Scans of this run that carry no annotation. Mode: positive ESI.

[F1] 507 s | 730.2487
117.089=26.0%
149.041=33.5%
209.032=54.4%
239.096=30.1%
267.005=29.3%
288.000=26.4%
355.069=36.8%
371.105=54.0%
375.380=30.1%
381.248=54.0%
390.119=31.8%
430.101=46.4%
432.112=25.1%
460.954=28.0%
534.962=37.6%
593.378=36.0%
603.292=28.0%
730.242=100.0%

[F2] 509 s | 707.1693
150.073=6.8%
221.116=7.4%
282.243=6.7%
282.281=8.7%
283.043=8.1%
299.093=5.9%
308.258=6.0%
339.316=5.8%
356.073=7.4%
371.104=6.2%
373.093=12.7%
407.173=6.2%
439.223=5.8%
588.564=5.6%
647.429=8.5%
647.477=7.7%
704.481=9.7%
707.171=100.0%

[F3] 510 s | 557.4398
141.087=19.0%
163.071=56.4%
173.101=17.3%
207.100=36.3%
239.126=30.4%
240.132=19.9%
251.047=35.1%
283.148=18.7%
330.137=17.1%
351.324=18.0%
390.205=17.1%
421.376=18.7%
449.357=53.4%
475.304=21.1%
486.431=35.4%
487.416=17.1%
525.414=66.3%
557.435=100.0%

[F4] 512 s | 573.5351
123.118=18.8%
137.138=6.7%
219.207=6.9%
305.112=5.5%
345.166=5.7%
371.300=6.4%
436.419=6.7%
457.285=6.9%
461.250=6.2%
500.444=30.0%
501.450=8.6%
502.462=12.1%
513.345=8.6%
519.432=7.3%
533.806=6.3%
535.322=6.2%
571.474=7.9%
573.534=100.0%

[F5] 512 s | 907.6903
121.012=9.1%
178.999=21.1%
224.987=10.3%
239.007=11.9%
249.075=14.4%
433.301=40.3%
434.296=9.1%
475.403=14.9%
577.407=9.3%
601.488=100.0%
602.485=62.6%
603.483=11.2%
603.502=12.9%
604.493=16.9%
745.578=30.9%
746.585=16.2%
747.583=8.8%
804.569=9.3%

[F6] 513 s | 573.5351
104.992=4.1%
112.073=4.4%
123.011=4.7%
123.114=9.0%
234.186=3.7%
251.046=3.6%
333.316=4.6%
337.256=4.3%
434.401=9.0%
473.439=3.6%
475.471=4.6%
482.427=4.6%
500.446=14.2%
501.448=12.7%
503.462=5.2%
513.344=3.7%
538.394=4.9%
573.534=100.0%

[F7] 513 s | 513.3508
173.067=21.1%
179.999=19.5%
234.136=20.8%
246.254=19.7%
289.094=26.1%
371.189=18.4%
401.208=66.9%
402.228=24.3%
453.373=18.7%
457.293=31.2%
458.292=26.4%
468.428=21.3%
471.354=28.3%
471.398=20.5%
495.467=22.7%
511.337=67.2%
511.391=45.9%
513.343=100.0%

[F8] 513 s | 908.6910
179.000=44.9%
194.996=15.7%
196.976=17.6%
249.078=16.5%
263.098=12.3%
307.221=15.6%
308.212=11.3%
333.175=11.3%
433.297=63.6%
434.300=33.5%
435.301=27.0%
476.399=11.9%
601.487=100.0%
602.497=46.8%
603.486=14.1%
665.453=11.3%
745.581=47.6%
890.667=11.7%

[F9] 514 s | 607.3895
282.285=7.4%
289.097=18.0%
306.228=8.4%
307.110=13.1%
345.160=9.4%
383.139=26.9%
384.143=8.8%
439.203=61.4%
440.214=12.6%
441.210=10.8%
495.265=100.0%
496.270=51.5%
497.270=14.4%
551.324=36.3%
552.328=35.5%
553.325=11.4%
604.473=8.2%
607.396=82.5%

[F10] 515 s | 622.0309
121.105=6.8%
167.998=5.6%
173.147=4.4%
176.131=4.2%
227.926=10.1%
228.146=5.1%
228.915=5.6%
271.000=4.2%
275.121=4.6%
308.211=5.0%
401.344=4.1%
434.301=4.8%
457.976=4.1%
476.299=7.9%
540.019=5.6%
559.390=7.5%
620.452=8.0%
622.026=100.0%

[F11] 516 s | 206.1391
97.103=12.7%
136.050=9.1%
165.114=9.9%
188.128=11.8%
190.127=7.6%
206.140=100.0%

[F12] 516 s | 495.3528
95.088=15.7%
99.079=12.7%
113.057=15.6%
123.114=17.7%
159.124=13.7%
179.139=17.7%
180.149=12.7%
214.182=13.1%
227.181=15.6%
237.130=100.0%
239.128=16.9%
251.069=12.7%
259.166=12.7%
309.156=40.8%
353.276=16.2%
437.355=13.1%
475.458=12.5%
493.372=30.7%

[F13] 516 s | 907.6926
179.001=18.5%
224.985=7.4%
281.108=6.7%
297.096=8.1%
307.209=13.4%
433.298=68.0%
434.300=17.4%
475.396=8.7%
476.401=7.4%
577.395=10.1%
578.396=12.3%
601.483=100.0%
602.492=51.4%
603.495=13.6%
745.584=28.5%
746.596=6.8%
889.679=6.7%
890.672=7.4%

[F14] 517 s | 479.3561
99.081=13.7%
123.040=17.5%
148.089=15.5%
167.145=11.8%
193.188=13.2%
202.033=10.8%
215.211=15.1%
221.143=22.0%
224.064=12.2%
234.163=14.4%
240.087=12.4%
308.264=21.2%
392.300=12.9%
400.406=10.5%
459.437=12.0%
462.528=14.5%
477.466=12.8%
479.354=100.0%

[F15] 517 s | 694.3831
101.074=12.1%
179.069=41.8%
193.086=13.6%
221.078=18.2%
222.102=11.1%
233.150=11.3%
233.185=11.2%
235.126=10.4%
267.084=21.9%
298.279=10.7%
324.151=10.6%
336.342=11.2%
435.277=43.4%
436.276=15.3%
442.235=12.0%
491.332=21.4%
511.240=9.8%
694.385=100.0%

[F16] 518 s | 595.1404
207.033=13.9%
223.061=23.8%
224.063=10.1%
225.039=13.2%
265.017=12.2%
266.997=30.2%
281.052=54.1%
282.051=15.9%
283.049=10.0%
297.083=53.5%
298.086=14.4%
299.064=70.5%
300.062=18.6%
301.062=12.3%
355.069=100.0%
356.067=23.4%
357.066=13.4%
373.092=10.5%

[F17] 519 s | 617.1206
101.073=5.9%
175.129=3.9%
207.032=6.8%
225.038=5.8%
281.051=5.5%
282.052=5.1%
297.083=3.4%
299.070=4.6%
300.079=4.6%
301.056=7.9%
344.996=3.4%
355.070=4.6%
357.064=5.1%
373.087=6.0%
374.098=3.1%
476.436=4.2%
614.433=3.2%
617.117=100.0%

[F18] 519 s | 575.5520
86.061=4.7%
97.102=6.5%
123.120=9.2%
251.047=11.7%
307.106=6.8%
345.159=5.6%
363.173=6.3%
436.412=4.8%
475.297=10.0%
500.442=12.7%
502.459=18.3%
503.457=5.3%
513.343=4.9%
515.334=6.1%
518.354=4.2%
557.462=4.9%
573.529=19.5%
575.550=100.0%

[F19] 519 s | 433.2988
169.124=16.5%
179.001=54.8%
180.983=13.3%
194.993=34.6%
196.972=22.5%
197.018=41.5%
213.002=18.1%
229.000=22.3%
263.091=16.9%
266.081=13.9%
267.088=13.0%
281.099=14.9%
297.097=13.6%
393.344=14.1%
414.378=15.6%
416.156=13.2%
431.184=16.0%
433.298=100.0%

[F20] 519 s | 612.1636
207.030=29.8%
223.062=67.8%
225.040=26.7%
267.000=18.7%
281.050=74.2%
282.053=25.3%
283.044=21.4%
285.010=17.4%
297.082=100.0%
298.085=45.0%
299.059=92.5%
300.064=13.6%
301.058=14.5%
355.070=90.8%
356.068=22.3%
371.099=21.1%
373.085=17.3%
612.167=16.1%

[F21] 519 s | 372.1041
97.068=9.6%
109.099=24.7%
123.115=12.7%
153.165=20.8%
180.179=12.0%
185.128=10.1%
193.154=9.2%
201.158=11.2%
207.210=10.6%
260.249=11.6%
267.222=19.4%
285.012=26.6%
312.032=10.6%
353.337=32.8%
355.067=100.0%
356.069=16.8%
370.276=13.8%
370.379=12.6%

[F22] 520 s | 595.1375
207.033=11.2%
208.037=10.5%
223.064=38.5%
225.041=21.4%
265.023=10.2%
266.998=17.2%
281.049=43.5%
285.004=17.3%
297.082=38.1%
298.084=33.7%
299.060=100.0%
300.060=20.4%
355.068=70.8%
356.075=20.8%
357.068=28.4%
371.105=24.8%
373.078=16.2%
593.376=13.9%

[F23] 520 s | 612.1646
95.078=13.0%
207.033=25.9%
208.034=13.6%
223.064=40.8%
266.999=31.5%
281.049=63.5%
285.009=16.1%
297.080=75.6%
299.061=100.0%
300.060=28.2%
355.073=88.3%
356.071=20.5%
357.070=11.8%
357.081=13.0%
371.096=35.7%
372.105=13.3%
373.084=19.1%
612.160=18.1%

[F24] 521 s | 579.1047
124.119=11.6%
147.065=16.0%
150.043=10.1%
402.990=11.3%
418.995=10.7%
475.000=59.7%
476.008=17.5%
497.289=15.2%
503.469=16.8%
563.073=66.4%
564.078=27.9%
565.065=35.2%
566.061=9.7%
575.552=25.2%
576.556=100.0%
577.442=11.8%
577.565=28.2%
579.101=31.4%

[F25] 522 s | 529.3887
87.032=17.1%
95.084=17.9%
123.115=15.4%
124.086=18.3%
125.005=16.0%
125.135=20.8%
153.128=14.3%
212.230=22.5%
271.174=19.8%
281.127=16.8%
345.212=23.4%
377.169=17.3%
441.467=15.4%
467.413=17.9%
483.380=23.8%
487.377=23.6%
509.357=16.6%
529.391=100.0%

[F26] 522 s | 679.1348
152.119=19.2%
223.066=16.9%
225.066=18.5%
242.952=17.2%
299.089=13.6%
301.055=15.5%
311.303=15.8%
372.098=18.0%
401.342=12.9%
441.160=20.3%
565.062=14.3%
565.103=15.0%
594.377=15.1%
675.506=23.4%
675.580=15.5%
677.091=13.9%
677.471=23.1%
679.135=100.0%

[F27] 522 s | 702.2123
191.899=54.5%
259.000=82.1%
271.120=59.0%
292.261=79.9%
326.963=70.9%
345.060=54.5%
359.027=59.0%
403.012=65.7%
417.108=62.0%
489.325=75.4%
521.359=65.7%
554.875=88.0%
677.483=78.4%
688.169=62.0%
699.468=63.4%
700.177=91.0%
700.535=100.0%
702.215=93.3%

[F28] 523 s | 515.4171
101.020=41.1%
102.983=87.4%
110.110=31.2%
120.993=56.5%
126.066=37.9%
207.210=60.4%
208.214=30.2%
233.153=31.6%
271.171=40.4%
273.256=34.0%
313.231=34.4%
341.243=34.0%
349.151=32.3%
368.234=28.8%
381.047=29.5%
497.396=51.2%
499.417=100.0%
513.342=27.7%

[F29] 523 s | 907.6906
178.999=51.4%
197.014=13.1%
213.000=10.9%
224.986=10.9%
239.004=14.4%
254.996=9.7%
307.211=13.3%
309.082=16.1%
310.087=16.6%
433.297=100.0%
434.292=28.8%
475.397=25.2%
476.399=13.3%
601.490=64.0%
602.484=45.9%
745.578=28.6%
746.592=11.7%
747.567=16.6%

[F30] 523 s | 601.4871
101.076=15.5%
123.115=18.8%
125.081=17.8%
164.986=33.2%
179.005=29.6%
180.977=16.6%
194.995=14.9%
196.001=21.1%
196.968=22.4%
198.990=22.2%
281.069=15.6%
282.103=21.1%
429.256=18.0%
529.509=18.0%
558.382=13.8%
599.159=14.7%
599.541=21.4%
601.484=100.0%

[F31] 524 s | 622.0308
110.073=5.0%
227.927=8.9%
246.226=5.6%
250.897=5.8%
267.954=5.0%
289.958=5.0%
326.081=5.0%
344.931=5.4%
348.063=4.9%
373.963=5.1%
393.960=5.2%
411.980=6.5%
477.985=6.4%
511.250=5.0%
533.489=5.0%
577.405=5.6%
620.403=6.8%
622.027=100.0%

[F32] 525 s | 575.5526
98.984=12.8%
109.099=22.9%
123.114=48.7%
124.083=23.3%
226.137=12.5%
229.005=12.5%
251.231=12.5%
344.199=13.2%
404.243=16.0%
436.412=14.4%
474.470=18.4%
500.443=18.9%
501.436=29.7%
502.471=47.9%
503.463=26.3%
557.445=18.3%
558.488=14.6%
573.532=100.0%

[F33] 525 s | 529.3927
85.101=25.3%
99.121=28.2%
105.001=87.6%
106.001=33.5%
124.121=30.6%
139.111=29.0%
193.197=21.4%
241.219=25.3%
305.290=24.0%
359.192=22.2%
363.225=54.9%
363.357=26.4%
405.365=21.9%
415.246=50.1%
471.310=24.8%
514.449=33.5%
527.366=82.9%
529.388=100.0%

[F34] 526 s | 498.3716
123.119=2.3%
159.020=33.8%
160.026=2.3%
215.082=100.0%
216.087=12.9%
229.101=2.8%
233.097=5.9%
256.115=4.4%
271.145=62.7%
272.154=6.7%
289.154=4.8%
312.174=3.8%
383.274=3.3%
439.333=49.8%
440.334=12.9%
441.347=2.5%
476.398=2.3%
480.345=3.0%

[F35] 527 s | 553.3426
137.132=3.5%
183.188=3.3%
257.210=18.2%
281.243=5.7%
287.173=3.4%
313.177=5.7%
355.280=7.8%
441.224=9.4%
497.277=100.0%
498.285=32.0%
537.451=26.4%
538.305=11.8%
550.442=5.1%
550.625=6.2%
551.360=5.1%
551.447=4.2%
551.626=8.3%
553.338=4.2%

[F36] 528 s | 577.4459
83.086=4.7%
123.116=9.4%
239.099=5.0%
251.048=12.8%
307.112=8.4%
321.237=8.1%
363.171=13.6%
364.175=6.5%
419.236=21.4%
420.249=6.5%
436.419=4.1%
475.299=21.3%
502.463=5.0%
520.356=20.6%
521.358=10.7%
574.536=4.3%
575.551=36.6%
577.444=100.0%

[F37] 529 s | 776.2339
223.064=21.8%
266.999=20.2%
281.050=26.0%
297.082=17.8%
299.062=21.4%
341.014=14.8%
355.070=66.2%
356.071=17.5%
357.075=16.5%
359.025=18.5%
371.099=100.0%
372.105=36.2%
373.103=18.9%
429.085=24.8%
445.119=53.2%
446.120=22.4%
503.104=18.5%
776.230=18.6%

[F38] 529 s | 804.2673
159.140=13.7%
271.230=18.7%
273.180=17.2%
285.950=13.2%
312.947=13.9%
326.953=13.3%
341.024=15.2%
345.193=13.2%
378.376=23.0%
417.032=13.7%
423.179=22.9%
430.093=17.4%
505.096=19.6%
537.459=19.9%
621.428=15.0%
748.547=19.0%
801.624=17.9%
804.266=100.0%

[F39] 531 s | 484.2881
97.100=17.3%
101.062=15.7%
107.084=10.9%
163.150=13.0%
169.083=10.1%
173.131=10.6%
219.173=11.4%
227.214=10.3%
255.157=10.8%
282.221=12.4%
282.278=10.9%
335.174=17.3%
362.961=13.8%
381.327=14.7%
441.411=13.3%
465.472=10.8%
481.393=10.6%
484.285=100.0%

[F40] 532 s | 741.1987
167.061=32.1%
189.162=30.8%
221.084=41.3%
223.064=29.2%
281.052=53.8%
299.060=100.0%
301.062=28.2%
302.065=34.1%
415.036=63.3%
429.086=98.7%
430.092=29.2%
433.294=29.5%
503.122=66.6%
504.107=62.0%
665.435=33.1%
715.636=33.1%
738.567=44.6%
739.312=28.9%

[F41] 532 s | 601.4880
117.094=6.5%
123.116=7.6%
179.002=9.3%
180.988=6.6%
195.093=8.6%
198.986=7.7%
201.990=5.6%
210.993=6.1%
213.149=6.5%
228.999=9.9%
237.047=6.6%
275.205=7.1%
299.318=6.0%
329.204=6.9%
515.405=6.4%
528.457=7.0%
545.461=7.0%
601.485=100.0%

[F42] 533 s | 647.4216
184.043=10.5%
195.066=10.0%
207.209=10.2%
212.200=10.7%
301.720=12.5%
307.110=12.3%
313.063=11.2%
367.109=22.6%
380.305=8.1%
423.171=10.8%
481.244=10.4%
572.546=9.3%
593.381=8.3%
644.589=14.0%
645.501=18.5%
645.585=12.4%
645.621=11.0%
647.426=100.0%

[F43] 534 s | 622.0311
188.016=3.2%
250.066=3.3%
289.944=6.0%
307.172=3.3%
313.187=5.3%
330.010=3.5%
335.212=5.0%
343.122=3.1%
351.956=4.0%
390.147=4.4%
399.126=3.5%
413.968=3.5%
433.312=3.9%
511.264=9.0%
540.011=5.4%
567.311=4.0%
619.447=3.3%
622.027=100.0%

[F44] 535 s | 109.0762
109.077=100.0%
109.099=30.3%

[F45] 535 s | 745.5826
137.097=19.7%
171.103=14.4%
192.995=15.6%
197.156=16.5%
224.988=61.4%
225.988=15.3%
241.962=13.5%
255.001=20.0%
311.083=14.7%
325.072=18.5%
327.093=13.5%
341.067=21.2%
494.265=18.6%
509.295=16.8%
579.365=15.8%
742.593=13.5%
742.724=13.6%
745.581=100.0%

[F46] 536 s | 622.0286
113.097=3.1%
148.086=3.1%
170.215=3.6%
198.004=3.3%
227.921=3.0%
267.943=3.3%
335.220=16.1%
370.950=3.4%
372.961=3.8%
393.963=5.4%
394.430=3.4%
415.973=3.0%
437.275=3.2%
478.016=3.6%
547.390=3.0%
619.383=4.2%
619.427=5.7%
622.028=100.0%

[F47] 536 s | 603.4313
127.037=12.7%
167.184=12.6%
177.090=24.8%
207.101=27.8%
210.993=21.2%
213.003=11.8%
229.002=11.8%
259.226=14.8%
283.149=24.2%
313.243=26.0%
345.209=30.0%
475.286=18.7%
529.481=13.2%
569.432=11.4%
601.395=19.8%
601.485=100.0%
601.564=45.9%
603.436=51.7%

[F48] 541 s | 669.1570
207.034=9.5%
223.063=30.8%
225.040=9.1%
267.000=33.7%
281.051=38.5%
285.010=24.0%
286.011=6.5%
297.085=24.5%
298.083=7.1%
299.061=40.8%
355.068=100.0%
356.072=31.9%
357.069=13.8%
359.027=6.7%
371.103=66.5%
372.102=32.9%
373.091=21.2%
429.096=10.0%

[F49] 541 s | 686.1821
207.031=14.2%
223.062=39.8%
224.064=14.7%
225.041=54.4%
266.999=24.0%
267.998=20.0%
281.050=43.9%
285.009=33.7%
297.081=30.2%
299.061=58.8%
341.015=17.1%
355.069=100.0%
356.070=22.2%
371.101=59.6%
372.102=28.8%
373.099=19.7%
429.088=14.9%
686.178=89.5%

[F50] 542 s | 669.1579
223.065=24.4%
265.018=8.8%
266.998=21.2%
281.050=12.2%
282.056=9.9%
285.009=22.2%
286.012=8.3%
299.062=23.1%
300.060=9.4%
355.071=100.0%
356.069=20.0%
357.067=14.2%
359.025=8.1%
371.099=54.0%
372.100=21.3%
429.086=14.1%
431.089=7.4%
608.425=7.1%

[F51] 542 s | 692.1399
85.104=2.8%
193.169=2.5%
224.067=3.5%
226.063=3.4%
235.132=2.6%
267.234=2.8%
282.055=2.5%
283.052=4.0%
301.058=4.9%
346.991=3.4%
357.076=3.8%
371.097=2.6%
373.095=6.5%
374.106=2.8%
688.171=4.3%
689.181=7.1%
689.602=2.9%
692.136=100.0%

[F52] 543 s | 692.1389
164.151=3.6%
223.067=6.7%
224.063=3.9%
281.052=4.0%
283.048=5.5%
287.008=4.4%
299.082=5.1%
300.061=3.4%
355.064=4.3%
357.081=4.9%
359.063=4.7%
373.094=3.5%
374.097=8.1%
456.195=3.4%
689.190=4.6%
689.472=4.6%
690.206=5.4%
692.138=100.0%

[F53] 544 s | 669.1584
166.977=8.2%
207.034=13.9%
225.034=10.1%
265.023=16.6%
268.983=9.9%
281.051=24.1%
283.047=11.1%
285.022=9.9%
299.068=22.2%
300.067=9.1%
355.071=100.0%
356.070=17.8%
357.061=20.6%
371.103=52.1%
372.100=16.6%
429.081=9.3%
430.080=10.5%
666.612=8.4%

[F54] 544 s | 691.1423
98.988=8.8%
111.121=12.6%
173.116=11.4%
224.054=7.0%
225.037=9.0%
284.937=8.4%
287.007=7.9%
309.164=8.7%
342.025=9.1%
355.074=15.4%
356.070=11.3%
505.360=8.0%
522.224=11.3%
659.394=8.5%
673.529=7.5%
688.738=11.1%
689.521=12.5%
691.142=100.0%

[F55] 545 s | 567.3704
109.100=11.9%
209.187=8.4%
281.298=14.6%
282.284=29.5%
284.238=9.8%
310.310=49.2%
311.308=9.9%
324.229=8.5%
327.340=21.7%
328.350=21.1%
476.429=8.9%
546.543=9.1%
564.378=10.8%
565.414=30.8%
565.462=11.6%
565.567=59.2%
565.625=8.1%
567.369=100.0%

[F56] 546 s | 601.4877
164.981=20.4%
179.011=22.8%
181.979=14.0%
182.977=16.0%
197.010=31.9%
213.007=27.0%
228.992=23.5%
230.996=31.0%
249.079=14.9%
281.131=23.7%
347.182=23.1%
359.214=15.7%
471.413=14.2%
487.294=21.9%
543.353=18.9%
546.483=15.7%
599.423=45.7%
601.487=100.0%

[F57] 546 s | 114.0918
113.070=10.8%
113.108=4.4%
114.091=100.0%
114.134=5.1%

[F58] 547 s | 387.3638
81.073=6.8%
105.068=8.6%
137.098=5.9%
191.140=7.7%
205.195=9.5%
221.102=5.6%
247.233=5.9%
248.244=5.7%
250.258=6.1%
253.182=6.0%
369.346=9.7%
370.335=10.2%
370.370=8.9%
371.363=6.9%
385.300=4.4%
385.340=8.7%
385.380=11.8%
387.367=100.0%

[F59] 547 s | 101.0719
100.074=14.0%
100.111=12.6%
101.071=100.0%

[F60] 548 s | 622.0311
95.089=4.4%
123.012=4.7%
151.148=3.9%
177.084=5.1%
267.935=7.7%
274.938=3.9%
282.107=5.3%
290.008=4.5%
311.256=4.2%
331.943=4.8%
393.972=7.8%
413.965=7.9%
456.001=7.4%
494.014=4.2%
531.397=6.0%
558.019=12.1%
619.454=5.7%
622.025=100.0%

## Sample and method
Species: Homo sapiens
Mass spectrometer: maXis
Sample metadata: dentition stage: Primary; extract: methanol-water (4:1); clinical group: healthy, caries free; material: saliva; method: C18 reverse phase, ESI positive, maXis
Project: Children Saliva
Accession: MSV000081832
